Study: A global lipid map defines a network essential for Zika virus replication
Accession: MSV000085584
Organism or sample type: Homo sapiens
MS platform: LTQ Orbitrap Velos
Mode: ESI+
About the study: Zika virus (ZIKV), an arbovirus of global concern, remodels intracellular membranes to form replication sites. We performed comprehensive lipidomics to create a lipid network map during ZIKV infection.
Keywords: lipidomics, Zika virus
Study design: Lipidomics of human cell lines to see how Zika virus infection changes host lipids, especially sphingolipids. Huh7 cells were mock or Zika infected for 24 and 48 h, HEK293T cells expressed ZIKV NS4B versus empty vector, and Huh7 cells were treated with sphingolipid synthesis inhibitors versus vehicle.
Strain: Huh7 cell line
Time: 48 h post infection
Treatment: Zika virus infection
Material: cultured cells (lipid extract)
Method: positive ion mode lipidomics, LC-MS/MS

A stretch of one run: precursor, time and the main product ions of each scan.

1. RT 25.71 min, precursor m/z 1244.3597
517.437  6
600.297  11
700.507  28
703.017  8
864.910  6
882.405  10
896.688  59
922.697  15
923.776  54
951.773  10
960.619  19
979.950  49
1017.899  8
1162.976  4
1184.378  12
1186.350  20
1202.140  17
1215.036  8
1226.132  100
1227.083  58

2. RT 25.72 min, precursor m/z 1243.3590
563.695  8
600.452  8
621.312  8
649.695  5
745.071  8
801.660  15
802.622  9
864.913  28
894.956  5
902.052  5
903.547  15
904.708  14
922.914  62
923.913  12
951.676  4
960.480  21
961.524  5
1009.989  9
1025.930  5
1042.988  13
1078.233  6
1162.425  5
1183.529  25
1185.161  21
1207.045  9
1208.223  12
1225.094  100
1226.063  65

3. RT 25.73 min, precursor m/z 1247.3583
709.425  27
838.560  23
896.839  24
898.652  47
899.376  54
937.792  54
940.973  38
964.408  11
1081.233  15
1106.937  37
1127.957  22
1161.849  24
1171.249  21
1176.968  40
1187.098  17
1188.174  40
1188.863  10
1195.160  100
1208.714  13
1210.268  15
1228.740  68
1229.514  31

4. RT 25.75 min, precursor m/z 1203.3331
267.024  5
281.050  48
282.191  25
283.002  17
299.189  16
324.981  16
326.034  15
327.037  10
340.991  52
342.005  23
342.999  17
355.107  73
356.055  30
357.111  26
359.064  11
415.001  10
417.135  10
429.048  100
430.083  60
431.042  52
489.030  6
503.040  45
504.200  23
505.092  17
577.160  9
1170.744  6
1186.730  24
1187.358  18

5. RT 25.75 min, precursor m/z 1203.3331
251.100  7
266.991  22
268.225  4
281.028  37
282.107  23
299.056  7
324.971  21
326.069  6
327.044  6
328.043  8
341.007  37
342.060  14
355.052  78
356.062  30
359.051  7
360.008  10
369.049  7
370.114  4
415.090  11
428.102  5
429.081  100
430.069  69
503.155  45
504.095  36
1170.382  5
1184.241  4
1185.451  6
1186.404  17

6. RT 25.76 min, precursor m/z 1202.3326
249.054  3
251.003  3
264.968  4
267.006  7
269.042  2
281.068  39
295.090  2
299.011  7
324.997  11
327.014  5
341.002  35
344.911  2
355.056  70
358.995  7
369.151  4
415.028  6
429.073  100
503.055  51
651.197  3
1168.693  2
1183.823  5
1184.716  4
1185.339  10

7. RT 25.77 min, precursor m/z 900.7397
183.994  100
504.392  2
604.645  4
615.492  2
616.582  3
617.592  6
618.485  7
626.479  2
627.545  3
636.572  5
643.535  5
644.530  3
715.749  3
770.690  2
815.744  2
828.648  3
840.813  4
841.768  3
842.642  5
882.795  3
883.810  4
900.734  54

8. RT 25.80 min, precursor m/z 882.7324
197.025  100
203.183  2
217.188  3
237.067  7
245.232  2
273.253  2
325.308  2
395.389  2
409.359  3
463.437  3
465.504  2
469.392  2
475.421  2
477.483  3
489.518  2
531.439  3
545.584  3
599.543  2
613.680  3
681.642  34
715.671  2
783.735  2
865.675  49

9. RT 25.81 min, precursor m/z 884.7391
197.002  100
198.016  40
198.997  9
217.086  4
237.100  6
238.149  4
281.224  2
339.344  2
396.485  3
397.369  2
464.461  4
546.614  3
599.560  2
600.625  2
601.631  7
602.582  5
614.561  3
615.583  4
625.688  2
627.585  2
681.713  4
682.684  14
683.634  27
717.647  2
743.717  6
867.004  10
867.734  58
884.732  50

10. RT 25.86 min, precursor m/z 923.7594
134.972  9
143.017  8
146.982  100
162.964  9
184.073  62
197.062  9
321.239  22
394.906  11
462.902  10
470.967  8
585.219  8
594.452  11
640.499  12
640.652  8
641.513  48
660.608  10
718.675  40
740.661  81
835.167  9
864.654  23

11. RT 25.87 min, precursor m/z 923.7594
594.494  13
595.503  8
599.323  4
615.564  4
619.505  6
625.474  4
626.610  5
639.553  5
640.600  8
641.528  31
642.539  13
643.591  8
644.630  7
645.698  5
651.517  6
667.515  5
668.519  8
669.638  8
671.615  4
672.695  4
738.702  4
740.754  24
838.815  8
863.787  13
864.660  100
865.734  21
905.776  4
906.740  6

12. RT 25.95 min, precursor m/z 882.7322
197.046  100
205.260  2
231.235  4
237.186  8
259.311  3
395.407  4
409.448  3
463.447  3
477.420  3
517.672  2
531.519  3
545.611  3
555.512  6
557.612  2
599.576  5
601.643  3
613.581  3
615.657  3
629.536  3
643.616  3
647.555  2
681.586  27
682.259  3
715.658  4
741.675  3
795.697  3
797.679  6
865.777  45

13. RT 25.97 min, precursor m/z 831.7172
184.148  5
355.084  3
521.475  3
522.431  3
527.535  3
535.537  4
546.392  3
548.497  3
549.316  3
560.420  4
575.644  8
577.694  6
579.251  9
581.554  4
587.505  3
605.440  3
646.629  7
648.764  3
705.649  6
745.550  4
763.610  9
771.660  24
772.627  19
773.682  10
785.771  4
813.648  10
814.707  12
831.724  100

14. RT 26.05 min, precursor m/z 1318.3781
1111.436  34
1198.254  10
1261.339  14
1301.799  100

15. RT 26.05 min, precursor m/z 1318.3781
495.543  36
544.156  35
568.403  27
738.271  44
740.550  55
742.752  30
871.770  34
983.991  14
1111.689  59
1165.963  70
1236.568  100
1266.869  60
1268.131  80
1281.668  20

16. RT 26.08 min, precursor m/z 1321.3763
580.911  42
666.319  21
691.677  42
697.639  44
748.789  100
758.620  54
795.682  37
914.551  64
959.758  25
972.814  85
974.114  48
997.962  30
1015.975  22
1020.795  81
1068.981  24
1072.856  70
1208.958  50
1225.882  60
1228.974  95
1233.734  22
1236.023  89
1261.715  68
1262.992  49
1269.563  36
1271.696  80
1291.788  29
1302.898  97
1304.942  24

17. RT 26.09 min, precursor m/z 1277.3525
266.277  6
267.061  13
281.077  55
282.061  11
283.211  6
295.058  6
325.111  16
326.026  10
327.061  11
341.116  25
342.100  7
343.117  5
355.082  100
356.109  43
357.163  23
359.110  8
360.115  5
415.123  5
429.119  79
430.103  35
431.124  28
503.193  35
504.269  31
505.145  25
577.170  9
1242.961  8
1259.999  8
1261.233  37

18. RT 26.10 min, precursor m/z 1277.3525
265.005  3
266.975  13
281.053  30
281.984  11
284.978  3
294.975  3
299.154  8
324.949  11
325.987  7
327.026  6
341.022  35
342.088  11
354.987  100
356.050  51
359.164  8
415.032  9
416.123  8
429.002  76
430.057  34
503.153  40
504.159  18
577.062  4
578.019  3
651.249  3
993.352  3
1242.195  4
1259.538  6
1260.313  13

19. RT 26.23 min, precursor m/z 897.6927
351.213  5
547.483  3
567.483  1
569.465  32
570.439  5
593.409  1
615.445  5
616.509  1
617.469  2
619.475  1
621.498  2
643.495  37
644.469  6
645.483  1
669.512  2
671.505  4
672.492  1
897.702  100

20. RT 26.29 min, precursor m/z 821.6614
515.386  3
517.384  1
521.502  1
539.406  5
541.446  7
543.423  9
545.458  2
547.557  2
565.418  2
567.459  29
568.432  1
569.456  24
570.422  1
571.459  1
573.507  1
593.457  8
595.450  11
597.498  3
621.561  3
821.671  100

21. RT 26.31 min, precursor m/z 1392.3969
517.234  17
588.953  22
817.547  18
853.650  11
880.709  34
898.998  46
1045.147  14
1061.333  26
1064.772  41
1066.698  56
1155.070  10
1290.574  33
1348.132  100
1350.058  48
1367.145  26
1374.910  59
1375.828  40

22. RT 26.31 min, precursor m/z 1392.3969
490.991  9
817.505  68
843.469  39
848.023  100
855.817  57
1041.163  36
1128.845  18
1138.063  52
1278.543  23
1306.629  45
1317.591  36
1321.918  15
1327.246  18
1345.742  33
1375.109  21

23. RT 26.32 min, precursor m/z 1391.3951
358.288  24
548.525  67
798.316  53
802.898  77
815.456  27
817.541  40
1000.910  27
1004.546  66
1057.026  100
1057.852  43
1067.667  34
1087.953  49
1093.027  42
1140.870  33
1141.520  45
1154.106  34
1220.135  38
1235.674  33
1242.598  55
1267.819  31
1306.425  56
1309.339  34
1331.830  37
1332.811  61
1334.101  25
1348.741  62
1360.735  70
1363.607  50

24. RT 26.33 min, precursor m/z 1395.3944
547.529  69
548.663  20
549.473  10
573.859  7
575.412  58
771.553  15
821.606  69
849.550  100
948.768  33
1034.548  17
1254.872  13
1310.532  20
1338.297  23
1345.773  22
1349.573  14
1371.302  30

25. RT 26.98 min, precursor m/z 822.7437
95.085  6
97.101  4
109.101  5
111.117  2
121.101  4
123.117  4
135.117  3
149.133  2
211.206  3
219.211  3
237.222  9
238.225  7
265.252  4
266.256  4
521.457  18
522.460  61
523.463  53
547.473  8
548.476  30
549.483  54
550.492  87
551.494  100
575.505  7
576.507  36
577.510  49
578.523  5
579.526  6
605.543  5

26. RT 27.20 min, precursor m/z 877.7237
569.429  3
571.459  4
573.483  2
575.497  2
576.576  1
595.468  24
596.478  3
597.470  29
598.513  4
599.527  1
601.537  2
621.510  5
622.511  1
623.500  24
624.473  3
625.476  2
649.549  3
877.730  100

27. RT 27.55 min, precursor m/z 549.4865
121.070  4
123.040  6
125.040  2
135.051  6
137.074  6
139.019  1
149.075  5
151.135  3
163.174  2
165.104  2
177.133  1
193.159  1
209.140  2
211.156  9
219.198  9
221.262  2
237.173  32
239.189  17
247.276  6
265.206  21
285.224  6
293.232  6
295.352  1
311.244  4
313.261  55
321.334  4
475.430  7
549.492  100

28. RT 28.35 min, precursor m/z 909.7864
571.487  1
577.520  2
599.488  15
600.506  2
603.544  2
605.565  5
606.565  1
625.551  22
626.586  4
627.528  44
628.494  7
631.589  1
653.547  12
654.563  2
655.571  2
909.795  100

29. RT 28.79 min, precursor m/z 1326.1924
371.166  23
659.950  59
673.789  34
674.840  82
725.678  20
962.889  66
963.772  41
990.050  21
1023.061  19
1065.834  37
1069.733  82
1206.960  21
1265.459  82
1270.351  100
1285.051  94
1290.891  80
1296.313  30
1308.145  47

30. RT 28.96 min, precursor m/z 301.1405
121.120  9
123.101  3
135.088  4
161.180  4
164.100  5
164.965  6
167.130  7
171.058  24
177.143  7
189.203  100
190.193  9
193.246  7
215.211  20
217.228  17
240.266  9
241.103  18
245.290  80
255.224  10
258.254  3
273.249  14
283.202  8
284.085  3

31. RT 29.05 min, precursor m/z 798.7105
259.256  2
367.301  20
369.281  100
740.541  2
781.665  21

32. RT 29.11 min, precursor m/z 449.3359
85.090  24
141.059  100
142.112  63
143.137  14
150.052  15
179.139  4
231.024  7
251.256  7
289.211  38
290.174  88
291.188  66
308.209  29
309.207  22
363.984  5
377.250  4
380.917  16
389.409  6
390.094  5
391.238  19
393.080  9
396.111  5
405.275  4
406.176  4
413.474  5
416.419  8
431.432  48
432.347  16
433.023  18

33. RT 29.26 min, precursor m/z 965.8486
571.538  37
572.544  8
573.551  5
577.591  5
597.557  19
598.578  5
599.582  53
600.571  12
625.680  14
626.629  3
627.629  11
628.584  3
653.636  3
655.667  7
661.688  11
662.743  3
681.678  18
682.693  5
683.687  100
684.662  27
687.731  9
688.843  3
689.736  5
709.707  81
710.708  23
711.697  45
712.699  12
737.841  10

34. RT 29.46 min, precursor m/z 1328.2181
371.287  3
571.451  4
675.631  87
676.683  100
867.639  4
872.888  4
892.547  4
904.755  5
912.895  6
967.040  7
981.157  20
1014.753  7
1060.232  5
1133.044  4
1148.645  5
1187.399  3
1213.662  7
1251.647  6
1261.431  6
1269.228  5
1270.051  7
1271.545  13
1276.079  5
1283.433  4
1285.113  5
1293.840  5
1300.428  4
1310.677  17

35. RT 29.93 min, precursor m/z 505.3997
253.214  14
279.314  9
329.340  12
330.327  9
343.240  15
362.104  23
368.351  11
371.113  16
375.437  12
379.082  9
420.138  17
421.226  9
423.260  35
424.153  14
427.345  9
437.080  38
438.177  9
445.138  24
447.011  100
447.930  14
453.135  14
459.263  20
461.372  9
463.214  23
479.244  12
487.460  78
488.447  49
497.156  55

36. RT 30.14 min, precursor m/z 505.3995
163.109  16
193.016  30
229.133  11
255.035  21
263.162  13
283.088  16
354.110  11
354.994  18
357.256  27
375.407  15
393.313  14
419.902  15
423.231  37
424.100  14
433.278  11
436.929  25
438.009  27
445.231  36
446.259  26
447.094  100
448.086  21
462.924  91
464.256  12
464.990  30
478.094  13
487.398  77
488.266  27
496.909  29

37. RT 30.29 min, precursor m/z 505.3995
221.130  12
227.125  10
281.219  10
329.351  12
341.250  17
343.279  15
354.977  29
361.291  10
365.368  11
377.342  20
384.161  12
385.233  13
420.426  35
423.059  30
424.146  10
434.303  11
437.188  50
445.231  14
446.458  16
447.134  87
448.049  23
463.113  22
463.978  14
469.345  13
487.426  100
488.378  24
489.344  17
497.222  35

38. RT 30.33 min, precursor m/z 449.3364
141.111  79
142.169  71
149.136  28
241.011  8
255.046  9
289.023  54
290.116  100
291.246  77
305.363  8
307.272  10
308.282  19
309.253  51
313.034  14
323.053  8
333.216  13
339.397  7
343.240  17
363.070  8
365.291  9
367.125  59
381.002  43
389.089  32
390.199  12
391.128  39
405.363  8
431.374  42
432.296  17
433.285  8

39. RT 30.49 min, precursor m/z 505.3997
255.023  14
326.192  13
329.256  37
355.210  19
361.094  13
369.277  24
387.124  24
403.473  11
419.288  12
420.207  29
421.158  20
423.075  36
425.245  14
437.194  24
438.146  17
445.392  27
446.727  59
447.332  42
459.349  15
460.444  10
463.289  13
469.441  12
477.390  14
486.589  16
487.422  100
488.419  41
489.354  14
496.943  30

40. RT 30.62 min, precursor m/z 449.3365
99.123  11
100.136  12
141.113  100
142.117  58
285.092  7
289.192  14
290.260  94
291.262  64
299.105  14
307.313  14
308.349  31
309.204  31
312.999  16
331.026  6
335.120  7
343.142  33
344.220  6
361.226  6
364.263  21
366.884  21
380.896  49
389.267  31
390.168  14
390.941  27
408.928  15
430.913  15
432.295  8
441.035  8

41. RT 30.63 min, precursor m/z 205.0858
131.855  20
135.118  25
145.983  51
146.912  34
159.998  100
162.128  40
173.905  17
205.087  54

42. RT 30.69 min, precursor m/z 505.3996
204.105  13
230.014  15
241.033  33
253.116  21
254.953  29
263.210  12
329.161  26
351.095  14
384.106  19
406.008  18
408.376  13
419.911  43
420.721  16
423.201  74
424.005  26
428.800  15
437.057  91
439.106  16
445.214  46
447.283  82
447.976  30
459.207  17
463.191  51
469.442  17
477.422  12
487.380  100
488.534  65
496.972  72

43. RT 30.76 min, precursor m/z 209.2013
95.032  3
110.039  2
124.096  4
125.101  4
126.152  5
134.985  2
139.089  94
148.966  100
151.158  3
152.102  3
153.136  17
166.940  63
177.155  4
181.049  3
182.149  68
190.984  89
192.049  13

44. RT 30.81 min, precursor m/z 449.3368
86.120  17
141.152  74
148.994  19
285.161  18
290.304  100
291.270  99
294.934  19
308.246  41
309.206  42
312.746  17
335.356  12
362.407  14
363.025  21
364.327  12
365.127  17
366.399  24
367.105  22
368.100  10
380.973  81
381.929  14
389.380  27
391.063  65
404.497  12
405.180  22
407.288  11
431.413  72
432.430  18
433.179  12

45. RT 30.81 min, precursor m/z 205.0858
104.969  23
145.983  64
146.913  50
159.998  100
162.129  49
184.082  21
188.143  33
197.092  23

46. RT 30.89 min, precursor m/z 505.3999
241.016  12
261.205  17
283.098  12
324.253  12
339.258  13
341.130  10
355.022  20
366.434  13
369.035  11
408.269  13
416.113  14
417.465  8
420.061  26
420.924  17
423.027  49
437.049  22
438.065  13
445.179  28
446.229  13
446.995  100
447.976  14
449.109  10
459.109  10
461.220  8
463.143  30
478.744  8
487.390  68
488.428  35

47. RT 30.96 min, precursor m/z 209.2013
81.088  2
121.031  3
124.131  4
139.001  93
148.984  98
150.037  5
152.180  16
153.188  10
163.110  3
167.000  56
191.070  100
192.172  5

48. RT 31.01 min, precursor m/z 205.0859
145.982  48
146.912  33
159.998  100
162.127  41
163.114  22

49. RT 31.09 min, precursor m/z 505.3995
164.840  7
249.258  8
254.961  7
268.947  7
305.197  7
319.329  6
329.198  14
354.974  7
365.075  9
368.940  11
371.153  11
384.754  8
419.710  20
420.874  6
423.170  47
423.970  12
437.082  44
445.210  24
446.169  13
447.024  100
453.276  6
461.400  8
463.161  30
464.123  6
487.341  45
488.271  34
492.279  8
496.972  12

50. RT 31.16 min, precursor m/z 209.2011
83.082  2
100.130  13
122.033  6
124.125  6
136.141  3
139.109  74
148.943  100
149.851  6
151.185  5
152.959  16
163.089  3
166.174  12
167.009  68
173.120  4
182.148  89
191.085  98
192.162  3

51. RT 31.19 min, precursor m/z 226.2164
123.137  19
127.146  9
128.138  3
129.026  3
136.170  6
137.176  8
140.111  37
144.089  4
151.187  3
154.160  7
155.133  42
155.948  5
158.983  8
162.036  3
165.031  4
166.152  100
167.162  66
168.136  16
170.188  3
180.112  12
180.939  11
183.013  6
208.251  71
209.244  15
